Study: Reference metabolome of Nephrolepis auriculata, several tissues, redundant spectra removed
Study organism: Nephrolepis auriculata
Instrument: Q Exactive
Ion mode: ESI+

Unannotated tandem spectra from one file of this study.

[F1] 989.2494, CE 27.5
# abundant [>50%]
163.0391 / 221.0298 / 245.0512 / 281.0517 / 441.0883 / 603.1378
# less abundant [15-50%]
119.0193 / 147.0441 / 173.0298 / 185.0297 / 263.0402 / 339.0568 / 365.0688 / 381.0672

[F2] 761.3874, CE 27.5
# abundant [>50%]
761.3872
# low abundance [<15%]
67.0551 / 71.0867 / 79.0549 / 81.0706 / 91.0547 / 93.0706 / 95.0864 / 131.0867 / 132.0240 / 237.9014 / 276.7631 / 292.0567 / 429.7411

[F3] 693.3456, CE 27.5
# abundant [>50%]
693.3456
# low abundance [<15%]
67.0550 / 79.0549 / 81.0702 / 91.0550 / 93.0706 / 95.0859 / 143.8884 / 312.7568

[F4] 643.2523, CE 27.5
# abundant [>50%]
643.2529
# low abundance [<15%]
67.0550 / 79.0549 / 81.0704 / 91.0547 / 93.0704 / 95.0861 / 113.0028 / 119.0862 / 126.0645 / 147.0441 / 274.9633 / 622.9577

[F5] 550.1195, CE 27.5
# abundant [>50%]
147.0442
# less abundant [15-50%]
119.0495
# low abundance [<15%]
91.0548

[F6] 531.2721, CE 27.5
# abundant [>50%]
531.2720
# less abundant [15-50%]
67.0550 / 93.0704 / 105.0705
# low abundance [<15%]
69.0707 / 79.0550 / 81.0705 / 91.0550 / 95.0863 / 105.0012 / 107.0860 / 119.0861 / 133.1014 / 513.3561

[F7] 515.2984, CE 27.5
# abundant [>50%]
515.2982
# low abundance [<15%]
55.0550 / 67.0549 / 79.0550 / 81.0708 / 91.0548 / 93.0704 / 95.0861 / 131.0860 / 133.1011 / 147.0442 / 173.1328

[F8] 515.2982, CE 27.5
# abundant [>50%]
515.2978
# low abundance [<15%]
55.0552 / 67.0549 / 79.0549 / 81.0705 / 91.0549 / 93.0704 / 95.0860 / 105.0705 / 107.0866 / 117.0701 / 131.0856 / 145.1015 / 147.0442

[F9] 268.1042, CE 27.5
# abundant [>50%]
136.0620
# low abundance [<15%]
268.1046

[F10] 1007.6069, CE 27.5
# abundant [>50%]
1007.6072
# low abundance [<15%]
81.0706 / 310.6941 / 397.2146 / 427.8872 / 515.2979 / 515.4277 / 516.3022

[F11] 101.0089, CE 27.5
# abundant [>50%]
101.0089
# less abundant [15-50%]
83.0152
# low abundance [<15%]
56.9656 / 59.9993 / 60.9583 / 82.9983 / 84.0119
